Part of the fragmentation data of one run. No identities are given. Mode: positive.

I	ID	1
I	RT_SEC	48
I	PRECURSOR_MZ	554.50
338.0516  999; 340.0437  760; 285.0445  694; 179.0394  600; 177.0388  533;
336.0551  377; 339.0482  324; 287.0484  313; 71.0356  300; 283.0476  297

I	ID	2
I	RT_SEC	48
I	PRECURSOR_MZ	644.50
338.0464  999; 340.0437  780; 179.0394  512; 285.0445  509; 177.0444  489;
391.0558  482; 339.0482  477; 393.0527  443; 287.0436  434; 446.0544  393

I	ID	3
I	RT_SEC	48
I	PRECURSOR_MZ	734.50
338.0464  999; 340.0437  873; 336.0499  659; 393.0499  613; 391.0502  613;
446.0514  607; 444.0547  519; 448.0496  435; 342.0417  415; 285.0445  302

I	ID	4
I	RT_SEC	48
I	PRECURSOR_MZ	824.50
499.0584  999; 497.0594  934; 446.0544  791; 501.0582  773; 444.0577  685;
552.0538  491; 391.0502  488; 448.0496  487; 393.0471  388; 605.0658  341

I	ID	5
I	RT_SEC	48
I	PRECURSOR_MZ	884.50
551.0634  999; 553.0519  988; 552.0605  901; 554.0574  809; 446.0603  768;
445.0570  738; 605.0623  691; 607.0555  630; 472.5539  608; 444.0547  580

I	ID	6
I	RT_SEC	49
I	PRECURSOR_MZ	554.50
338.0487  999; 340.0486  925; 285.0442  774; 177.0405  739; 179.0393  657;
336.0547  497; 287.0409  467; 339.0427  348; 283.0473  339; 446.0479  323

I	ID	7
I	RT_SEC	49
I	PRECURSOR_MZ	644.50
338.0461  999; 340.0486  830; 285.0466  614; 339.0479  602; 391.0525  472;
446.0509  448; 393.0466  415; 177.0424  401; 179.0374  397; 336.0547  354

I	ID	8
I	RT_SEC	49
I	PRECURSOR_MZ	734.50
338.0461  999; 340.0433  820; 336.0495  616; 446.0509  596; 391.0497  537;
444.0512  499; 393.0466  486; 448.0490  384; 342.0387  377; 342.0439  365

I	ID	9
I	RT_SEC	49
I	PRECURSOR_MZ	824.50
499.0546  999; 497.0588  743; 444.0542  715; 446.0449  654; 501.0481  519;
338.0487  482; 552.0565  461; 393.0438  438; 448.0461  400; 391.0609  393

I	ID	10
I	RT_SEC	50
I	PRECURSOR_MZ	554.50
338.0463  999; 177.0406  836; 340.0488  803; 285.0468  645; 179.0375  623;
287.0483  437; 336.0498  430; 283.0475  408; 393.0497  405; 284.0475  356

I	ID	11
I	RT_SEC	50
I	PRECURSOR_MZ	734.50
338.0463  999; 340.0436  867; 446.0513  606; 393.0497  594; 336.0524  592;
391.0500  590; 444.0516  522; 448.0494  433; 342.0415  390; 285.0444  288

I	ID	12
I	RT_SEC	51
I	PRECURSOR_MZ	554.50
338.0516  999; 340.0463  820; 177.0446  790; 179.0415  659; 285.0446  631;
283.0524  467; 336.0525  467; 287.0389  431; 393.0442  384; 391.0473  370

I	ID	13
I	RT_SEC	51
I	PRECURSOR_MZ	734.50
338.0464  999; 340.0437  873; 336.0499  649; 391.0529  578; 446.0512  570;
393.0498  545; 444.0546  540; 342.0417  386; 448.0494  381; 285.0469  326

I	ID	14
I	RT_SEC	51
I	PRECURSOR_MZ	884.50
553.0549  999; 552.0568  855; 554.0604  698; 551.0630  571; 606.0616  557;
471.5516  523; 499.0613  483; 605.0550  482; 607.0551  470; 446.0512  464

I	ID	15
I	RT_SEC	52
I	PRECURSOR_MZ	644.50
338.0440  999; 340.0491  696; 285.0423  504; 339.0458  420; 177.0428  406;
391.0503  332; 179.0435  321; 393.0500  309; 336.0578  299; 287.0414  287

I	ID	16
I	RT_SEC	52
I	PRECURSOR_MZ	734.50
338.0466  999; 340.0439  839; 391.0503  601; 393.0472  596; 336.0526  583;
446.0485  579; 444.0548  523; 448.0497  391; 342.0418  374; 285.0423  310

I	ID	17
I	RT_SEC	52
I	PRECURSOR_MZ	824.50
444.0518  999; 446.0485  970; 446.0574  969; 499.0615  939; 499.0489  891;
497.0626  840; 497.0563  813; 446.0634  751; 444.0637  720; 497.0500  707

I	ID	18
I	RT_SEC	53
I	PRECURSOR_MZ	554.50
338.0518  999; 340.0438  792; 177.0427  625; 179.0377  584; 285.0422  584;
336.0500  493; 287.0414  473; 283.0430  438; 391.0558  382; 393.0416  312

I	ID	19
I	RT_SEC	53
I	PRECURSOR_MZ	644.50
338.0440  999; 340.0490  779; 391.0475  520; 393.0444  492; 177.0389  490;
285.0470  463; 339.0458  424; 179.0358  400; 446.0515  393; 336.0526  390

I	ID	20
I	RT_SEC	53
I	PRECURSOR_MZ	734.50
338.0466  999; 340.0438  827; 336.0526  535; 446.0515  505; 393.0472  483;
391.0503  481; 444.0548  430; 448.0467  352; 342.0392  328; 285.0422  313

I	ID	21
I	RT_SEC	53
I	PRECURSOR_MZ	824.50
499.0584  999; 444.0578  920; 446.0544  918; 497.0595  740; 501.0487  664;
338.0466  644; 448.0467  562; 391.0503  560; 393.0500  499; 340.0438  399

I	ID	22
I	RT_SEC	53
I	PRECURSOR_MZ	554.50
338.0471  999; 340.0496  684; 285.0427  654; 177.0430  636; 179.0362  566;
336.0532  450; 283.0411  377; 342.0345  364; 287.0419  333; 391.0509  321

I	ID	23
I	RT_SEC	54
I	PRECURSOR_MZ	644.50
338.0497  999; 340.0444  705; 285.0427  524; 339.0489  489; 446.0551  392;
179.0399  380; 393.0506  379; 391.0565  363; 177.0393  362; 336.0506  357

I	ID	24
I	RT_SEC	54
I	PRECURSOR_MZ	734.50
338.0471  999; 340.0444  904; 336.0506  644; 446.0522  616; 393.0478  580;
391.0509  573; 444.0555  560; 448.0474  402; 342.0423  387; 285.0451  332

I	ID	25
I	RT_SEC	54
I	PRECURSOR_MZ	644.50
338.0518  999; 340.0465  777; 285.0471  505; 179.0358  456; 393.0557  375;
339.0458  355; 336.0501  345; 177.0408  333; 391.0504  318; 446.0516  298

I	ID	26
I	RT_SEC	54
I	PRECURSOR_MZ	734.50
338.0466  999; 340.0439  907; 336.0527  620; 446.0516  594; 391.0504  553;
393.0501  553; 444.0549  493; 342.0418  454; 448.0498  361; 285.0447  354

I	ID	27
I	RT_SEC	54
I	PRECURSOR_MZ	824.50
499.0523  999; 446.0457  811; 444.0579  791; 497.0534  755; 501.0489  704;
393.0529  460; 448.0498  460; 552.0607  427; 338.0440  424; 391.0559  418

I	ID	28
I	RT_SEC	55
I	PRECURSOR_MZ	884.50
552.0574  999; 553.0488  960; 554.0543  763; 551.0636  678; 606.0657  601;
499.0491  573; 446.0516  559; 445.0542  528; 605.0660  525; 555.0475  520

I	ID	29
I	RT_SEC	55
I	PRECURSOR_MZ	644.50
338.0495  999; 340.0468  638; 339.0487  590; 177.0410  495; 285.0425  483;
391.0451  420; 336.0529  406; 179.0397  377; 393.0504  371; 446.0490  360

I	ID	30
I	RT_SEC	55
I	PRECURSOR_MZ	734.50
338.0469  999; 340.0442  910; 336.0504  661; 391.0507  655; 393.0476  601;
446.0520  596; 444.0553  555; 342.0421  462; 448.0501  413; 285.0473  336

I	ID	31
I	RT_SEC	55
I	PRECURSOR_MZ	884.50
553.0624  999; 552.0578  981; 554.0580  828; 551.0574  689; 445.0516  607;
446.0579  600; 499.0495  597; 607.0597  570; 472.5606  538; 555.0546  535

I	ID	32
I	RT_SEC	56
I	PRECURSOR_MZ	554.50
338.0435  999; 177.0385  668; 179.0372  648; 340.0433  645; 285.0465  554;
342.0439  488; 339.0479  430; 336.0547  401; 393.0495  398; 391.0526  349

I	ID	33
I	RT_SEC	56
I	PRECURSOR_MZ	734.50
338.0461  999; 340.0433  879; 336.0521  614; 391.0526  580; 393.0495  541;
446.0510  502; 444.0573  454; 342.0439  406; 342.0387  387; 285.0441  359

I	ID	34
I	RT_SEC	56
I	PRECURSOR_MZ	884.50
552.0567  999; 553.0547  988; 554.0569  892; 446.0510  680; 551.0596  650;
445.0595  605; 472.5535  602; 606.0580  575; 447.0525  566; 499.0548  558

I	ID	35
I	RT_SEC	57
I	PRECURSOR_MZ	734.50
338.0458  999; 340.0431  837; 446.0506  610; 336.0518  570; 391.0522  565;
444.0539  560; 393.0491  558; 448.0518  412; 342.0410  395; 285.0439  329

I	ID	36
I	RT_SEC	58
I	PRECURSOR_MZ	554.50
338.0485  999; 340.0406  683; 285.0441  523; 177.0404  506; 179.0410  462;
336.0494  433; 283.0424  309; 287.0384  297; 339.0425  266; 391.0524  241

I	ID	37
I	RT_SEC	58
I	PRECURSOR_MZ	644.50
338.0511  999; 340.0484  721; 285.0441  638; 177.0404  560; 179.0335  556;
391.0496  427; 336.0546  425; 340.0302  399; 393.0549  398; 342.0411  395

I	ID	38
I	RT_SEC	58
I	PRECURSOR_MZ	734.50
338.0460  999; 340.0432  743; 336.0520  499; 391.0496  482; 446.0508  479;
393.0465  447; 444.0511  421; 342.0411  346; 448.0460  313; 285.0441  303

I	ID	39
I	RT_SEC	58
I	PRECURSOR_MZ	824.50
499.0545  999; 444.0541  870; 497.0587  825; 446.0537  803; 501.0480  684;
391.0496  487; 338.0485  463; 448.0490  435; 552.0597  405; 393.0409  381

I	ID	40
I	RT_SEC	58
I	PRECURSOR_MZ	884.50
553.0544  999; 552.0597  899; 554.0566  653; 551.0659  565; 446.0508  527;
606.0577  518; 605.0649  504; 472.5502  454; 608.0594  436; 607.0547  430

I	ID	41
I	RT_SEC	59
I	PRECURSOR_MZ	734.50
338.0490  999; 340.0436  732; 343.0022  676; 344.9983  516; 336.0524  509;
446.0512  400; 391.0500  360; 393.0497  357; 444.0545  348; 285.0444  295

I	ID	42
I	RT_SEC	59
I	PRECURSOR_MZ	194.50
80.9457  999; 82.9426  265; 119.0469  124; 91.0540  114; 91.0513  98;
119.0438  98; 75.9921  96; 90.8993  96; 91.0567  89; 90.9033  78

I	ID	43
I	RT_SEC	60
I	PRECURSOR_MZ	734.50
347.9575  999; 352.9163  860; 349.9600  671; 357.8702  628; 354.9118  597;
349.9521  579; 343.0050  528; 465.8719  427; 345.9633  427; 359.8689  424

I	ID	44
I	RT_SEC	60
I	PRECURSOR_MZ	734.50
490.6521  999; 490.6583  926; 488.6576  892; 432.6876  892; 430.6947  889;
432.6934  871; 548.6089  774; 357.8726  719; 372.7373  614; 362.8261  601

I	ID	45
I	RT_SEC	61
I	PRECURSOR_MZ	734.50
490.6513  999; 488.6537  865; 548.6113  750; 430.6911  749; 432.6898  710;
548.6047  650; 546.6110  591; 546.6176  560; 372.7367  505; 550.6053  466

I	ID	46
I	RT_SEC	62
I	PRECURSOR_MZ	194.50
80.9457  999; 82.9439  366; 82.9413  277; 119.0483  48; 138.9069  44;
90.9019  40; 119.0437  31; 77.0371  30; 90.8979  30; 91.0499  30

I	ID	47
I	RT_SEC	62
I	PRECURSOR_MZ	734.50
352.9156  999; 347.9594  853; 352.9103  767; 347.9541  767; 354.9111  740;
357.8695  709; 349.9540  667; 359.8629  514; 490.6514  491; 343.0043  475

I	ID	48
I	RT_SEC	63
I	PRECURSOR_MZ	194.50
80.9460  999; 82.9442  328; 82.9417  320; 119.0472  179; 82.9468  163;
82.9391  155; 75.9899  92; 90.8996  92; 91.0516  92; 91.0557  92

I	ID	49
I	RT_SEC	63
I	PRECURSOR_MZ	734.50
338.0464  999; 340.0436  770; 343.0023  670; 446.0511  571; 345.0036  516;
336.0524  504; 344.9984  493; 444.0545  490; 391.0528  417; 393.0525  406

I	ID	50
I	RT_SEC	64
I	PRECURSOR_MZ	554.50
338.0468  999; 179.0396  803; 177.0408  785; 285.0448  735; 340.0388  697;
336.0502  532; 287.0367  450; 339.0486  413; 446.0460  412; 283.0455  402

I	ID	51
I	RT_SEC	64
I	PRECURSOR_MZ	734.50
338.0468  999; 340.0441  784; 336.0528  600; 446.0519  557; 391.0506  556;
444.0552  512; 393.0475  495; 448.0471  386; 342.0420  330; 285.0448  295

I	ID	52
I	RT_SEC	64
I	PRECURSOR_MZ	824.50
499.0526  999; 444.0552  960; 446.0519  848; 497.0600  746; 501.0556  653;
391.0506  590; 338.0494  541; 448.0501  499; 340.0493  495; 393.0503  479

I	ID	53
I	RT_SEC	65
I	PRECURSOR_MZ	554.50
338.0491  999; 340.0412  868; 179.0376  840; 177.0407  813; 285.0398  619;
283.0500  500; 342.0391  441; 287.0485  429; 336.0474  386; 393.0388  350

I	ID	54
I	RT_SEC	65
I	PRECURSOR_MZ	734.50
338.0491  999; 340.0438  855; 336.0526  571; 391.0475  517; 446.0485  489;
393.0472  477; 444.0518  452; 342.0417  381; 285.0446  337; 448.0467  319

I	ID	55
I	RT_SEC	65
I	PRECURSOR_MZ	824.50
499.0554  999; 497.0596  893; 444.0548  815; 446.0515  771; 501.0520  666;
552.0606  465; 448.0467  455; 551.0502  392; 338.0491  390; 391.0419  388

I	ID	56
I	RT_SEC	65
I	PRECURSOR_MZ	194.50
134.0887  999; 121.0809  846; 136.1052  586; 167.1458  388; 120.0741  256;
84.0783  210; 133.0828  193; 119.0454  186; 84.0758  162; 110.0867  161

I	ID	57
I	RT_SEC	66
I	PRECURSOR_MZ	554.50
338.0438  999; 177.0406  790; 340.0462  788; 179.0375  657; 285.0468  644;
287.0412  489; 336.0472  466; 339.0482  419; 391.0473  379; 283.0475  332

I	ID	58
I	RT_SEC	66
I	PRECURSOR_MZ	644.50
338.0412  999; 340.0462  741; 285.0516  486; 336.0498  439; 179.0394  433;
339.0429  415; 393.0497  398; 391.0500  376; 446.0453  373; 177.0425  360

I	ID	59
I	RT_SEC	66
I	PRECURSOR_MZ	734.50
338.0464  999; 340.0436  839; 336.0498  641; 391.0528  625; 446.0542  591;
393.0497  546; 444.0546  545; 446.0483  531; 448.0494  402; 342.0416  401

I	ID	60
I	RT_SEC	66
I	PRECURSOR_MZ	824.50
499.0551  999; 446.0542  761; 444.0486  751; 497.0593  732; 501.0517  654;
497.0467  549; 391.0500  467; 550.0570  420; 448.0524  405; 551.0665  397

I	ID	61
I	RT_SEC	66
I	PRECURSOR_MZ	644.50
338.0454  999; 340.0453  867; 285.0460  457; 339.0446  435; 177.0438  410;
391.0462  388; 446.0531  388; 179.0388  376; 393.0515  362; 336.0566  361

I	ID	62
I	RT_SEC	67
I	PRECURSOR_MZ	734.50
338.0480  999; 340.0427  780; 446.0531  557; 391.0490  543; 336.0515  540;
444.0564  503; 393.0487  477; 342.0406  386; 448.0483  359; 499.0570  278

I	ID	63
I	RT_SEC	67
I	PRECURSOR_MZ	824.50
444.0594  999; 446.0531  904; 499.0538  899; 497.0518  877; 501.0536  725;
338.0506  722; 393.0487  607; 391.0462  547; 552.0688  542; 448.0543  524

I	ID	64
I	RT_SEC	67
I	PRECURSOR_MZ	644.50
338.0510  999; 340.0457  689; 285.0511  522; 339.0476  499; 393.0464  405;
179.0371  397; 177.0384  368; 391.0522  355; 336.0518  340; 446.0446  332

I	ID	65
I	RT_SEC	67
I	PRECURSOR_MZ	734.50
338.0458  999; 340.0431  805; 336.0492  572; 391.0522  549; 393.0491  519;
444.0539  507; 446.0506  500; 342.0410  399; 448.0488  388; 285.0463  280

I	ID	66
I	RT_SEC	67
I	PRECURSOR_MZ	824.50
446.0565  999; 499.0544  995; 497.0617  955; 444.0569  847; 501.0510  824;
448.0488  631; 552.0595  523; 391.0467  451; 391.0606  440; 550.0596  421

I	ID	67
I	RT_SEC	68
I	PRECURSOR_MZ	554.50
338.0484  999; 340.0509  699; 177.0403  648; 179.0391  638; 285.0464  619;
393.0436  393; 336.0519  370; 287.0383  335; 283.0495  304; 391.0551  293

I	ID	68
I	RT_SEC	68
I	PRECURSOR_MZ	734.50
338.0458  999; 340.0457  864; 336.0519  656; 391.0495  553; 446.0506  539;
393.0464  519; 444.0569  465; 444.0509  459; 342.0436  409; 448.0518  353

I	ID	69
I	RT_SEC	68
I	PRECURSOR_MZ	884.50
553.0575  999; 552.0529  923; 552.0628  877; 552.0694  792; 554.0497  739;
554.0564  722; 553.0475  719; 554.0630  716; 551.0590  692; 606.0574  679

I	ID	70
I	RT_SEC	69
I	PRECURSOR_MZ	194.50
80.0471  999; 180.1202  479; 101.0764  262; 81.0535  94; 181.1211  75;
146.0603  67; 73.0829  42; 118.0623  40; 118.0653  27; 102.0801  23

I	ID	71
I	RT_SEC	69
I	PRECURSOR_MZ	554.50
338.0430  999; 340.0454  609; 285.0461  570; 177.0403  543; 179.0409  499;
336.0464  310; 287.0405  308; 283.0516  291; 283.0421  265; 391.0435  227

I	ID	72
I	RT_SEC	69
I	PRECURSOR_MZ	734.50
338.0456  999; 340.0454  865; 336.0516  614; 391.0519  511; 446.0532  510;
393.0461  453; 444.0535  451; 342.0434  396; 285.0438  374; 448.0514  309

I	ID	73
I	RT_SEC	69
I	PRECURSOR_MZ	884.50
552.0590  999; 553.0503  892; 554.0558  758; 499.0475  615; 472.5526  609;
445.0528  579; 551.0519  571; 607.0573  559; 446.0502  547; 471.5536  531

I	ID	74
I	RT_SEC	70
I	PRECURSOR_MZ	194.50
80.0472  999; 180.1185  681; 101.0765  253; 81.0536  118; 181.1232  91;
146.0587  65; 146.0621  62; 181.1156  50; 73.0817  48; 118.0654  41

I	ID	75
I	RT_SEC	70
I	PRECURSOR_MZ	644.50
338.0459  999; 340.0432  660; 285.0440  417; 391.0551  332; 177.0423  327;
393.0436  322; 339.0451  321; 336.0519  311; 446.0566  305; 179.0373  281

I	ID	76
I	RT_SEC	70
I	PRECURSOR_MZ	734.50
338.0459  999; 340.0432  892; 336.0493  625; 393.0464  580; 391.0495  576;
446.0507  552; 444.0540  494; 342.0411  426; 448.0488  401; 285.0440  377

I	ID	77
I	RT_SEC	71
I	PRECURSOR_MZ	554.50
338.0486  999; 177.0406  908; 340.0459  876; 179.0356  743; 285.0442  670;
336.0521  528; 283.0473  485; 287.0385  386; 342.0464  340; 391.0524  314

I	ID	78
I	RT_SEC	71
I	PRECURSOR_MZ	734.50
338.0460  999; 340.0433  878; 336.0495  666; 391.0524  584; 446.0508  559;
393.0465  508; 444.0540  505; 342.0412  423; 448.0489  371; 285.0442  322

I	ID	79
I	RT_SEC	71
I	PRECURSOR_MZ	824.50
499.0544  999; 444.0481  666; 497.0524  646; 501.0542  590; 446.0448  569;
552.0629  505; 605.0543  501; 338.0512  446; 550.0596  383; 551.0624  379

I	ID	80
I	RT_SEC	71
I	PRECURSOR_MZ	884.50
552.0596  999; 553.0543  956; 554.0499  753; 551.0591  703; 607.0614  655;
499.0481  604; 606.0575  602; 605.0578  581; 446.0508  579; 445.0563  518

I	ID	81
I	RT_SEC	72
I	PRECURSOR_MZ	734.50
338.0461  999; 340.0434  898; 336.0496  616; 391.0497  565; 446.0508  556;
444.0541  511; 393.0466  505; 342.0413  393; 448.0490  359; 285.0443  342

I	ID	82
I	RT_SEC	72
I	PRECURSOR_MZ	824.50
499.0514  999; 446.0508  772; 497.0588  748; 444.0541  730; 501.0511  647;
391.0497  497; 448.0520  487; 393.0522  395; 338.0461  376; 605.0579  316

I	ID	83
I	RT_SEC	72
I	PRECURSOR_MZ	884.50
553.0577  999; 552.0530  985; 554.0533  877; 551.0626  702; 446.0479  689;
606.0576  573; 605.0614  535; 607.0615  529; 499.0545  525; 444.0541  511

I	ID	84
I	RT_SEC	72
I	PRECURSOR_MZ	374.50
177.0409  999; 179.0397  871; 71.0346  600; 88.0604  437; 181.0364  222;
285.0518  219; 73.0314  172; 90.0597  138; 105.0894  135; 232.0384  126

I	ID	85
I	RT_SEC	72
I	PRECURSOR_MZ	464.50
177.0409  999; 179.0397  919; 285.0399  453; 285.0518  412; 338.0466  354;
181.0364  333; 287.0414  305; 232.0406  254; 340.0439  248; 283.0526  245

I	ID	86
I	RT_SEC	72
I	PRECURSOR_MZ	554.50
338.0518  999; 340.0517  810; 177.0390  768; 179.0378  728; 285.0471  622;
287.0391  498; 336.0449  463; 391.0475  427; 339.0458  370; 393.0444  360

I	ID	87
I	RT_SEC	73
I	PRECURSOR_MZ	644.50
338.0492  999; 340.0413  756; 285.0471  645; 391.0503  496; 393.0528  470;
177.0428  435; 339.0406  425; 446.0485  414; 179.0340  392; 444.0548  365

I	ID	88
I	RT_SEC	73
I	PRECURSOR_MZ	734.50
338.0466  999; 340.0439  855; 336.0501  715; 391.0503  594; 446.0515  592;
393.0472  579; 444.0548  511; 448.0467  426; 342.0392  424; 285.0447  379

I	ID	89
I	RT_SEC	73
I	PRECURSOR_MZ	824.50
499.0521  999; 446.0456  837; 444.0548  812; 391.0531  679; 497.0532  664;
501.0487  606; 338.0466  549; 393.0472  548; 448.0467  493; 340.0465  383

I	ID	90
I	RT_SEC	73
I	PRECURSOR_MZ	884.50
553.0585  999; 552.0505  782; 605.0623  672; 554.0541  644; 551.0667  635;
606.0654  527; 607.0590  473; 446.0575  467; 555.0639  466; 445.0571  462

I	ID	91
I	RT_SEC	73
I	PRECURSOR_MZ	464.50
179.0382  999; 177.0413  970; 181.0368  380; 338.0448  329; 285.0430  304;
340.0499  273; 287.0397  240; 283.0461  234; 88.0606  191; 336.0508  189

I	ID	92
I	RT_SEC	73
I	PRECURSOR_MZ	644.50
338.0474  999; 340.0473  650; 177.0432  519; 285.0406  511; 339.0466  466;
393.0425  440; 446.0465  428; 342.0426  378; 391.0540  361; 179.0420  343

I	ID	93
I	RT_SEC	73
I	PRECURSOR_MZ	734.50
338.0474  999; 340.0446  784; 391.0512  611; 336.0508  601; 446.0525  557;
393.0481  496; 444.0529  489; 444.0588  453; 342.0426  381; 448.0507  379

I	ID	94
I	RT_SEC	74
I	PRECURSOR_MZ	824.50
499.0533  999; 446.0555  866; 444.0558  833; 497.0575  809; 501.0530  721;
448.0447  543; 338.0474  424; 391.0568  378; 393.0481  370; 550.0684  342

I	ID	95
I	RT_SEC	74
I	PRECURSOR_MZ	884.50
552.0551  999; 553.0598  943; 554.0587  708; 606.0668  687; 551.0613  685;
446.0555  682; 607.0603  680; 605.0602  543; 499.0501  539; 445.0491  536

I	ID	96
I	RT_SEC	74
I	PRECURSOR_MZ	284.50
149.0213  999; 160.0595  296; 132.0614  267; 133.0243  251; 152.9016  165;
71.0380  127; 170.9089  127; 108.9560  89; 115.9980  89; 150.0268  89

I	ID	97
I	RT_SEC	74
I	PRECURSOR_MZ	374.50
177.0389  999; 179.0396  836; 133.0260  821; 88.0628  439; 71.0368  422;
181.0363  291; 285.0471  187; 73.0324  173; 90.0595  173; 105.0878  159

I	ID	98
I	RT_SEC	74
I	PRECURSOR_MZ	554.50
248.0195  999; 133.0260  480; 230.9953  427; 363.0120  249; 338.0415  170;
340.0465  120; 177.0389  115; 179.0396  99; 285.0352  93; 250.0116  88

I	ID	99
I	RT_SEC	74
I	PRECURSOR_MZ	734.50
338.0467  999; 340.0465  833; 446.0517  529; 336.0501  518; 391.0504  497;
444.0550  483; 393.0473  460; 448.0499  344; 285.0447  333; 342.0419  320

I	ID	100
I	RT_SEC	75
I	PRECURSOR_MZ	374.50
133.0244  999; 133.0276  878; 230.9888  176; 230.9952  155; 179.0377  152;
177.0389  130; 177.0445  125; 231.0017  122; 115.9996  116; 116.0026  100

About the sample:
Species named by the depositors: Water
Study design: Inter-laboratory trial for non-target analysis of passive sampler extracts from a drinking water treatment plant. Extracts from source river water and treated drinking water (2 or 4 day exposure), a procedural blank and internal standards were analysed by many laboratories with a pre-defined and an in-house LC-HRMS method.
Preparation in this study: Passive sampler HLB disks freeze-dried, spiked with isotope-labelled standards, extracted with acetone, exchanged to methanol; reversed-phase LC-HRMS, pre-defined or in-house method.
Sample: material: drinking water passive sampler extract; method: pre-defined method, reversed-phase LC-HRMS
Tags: Network
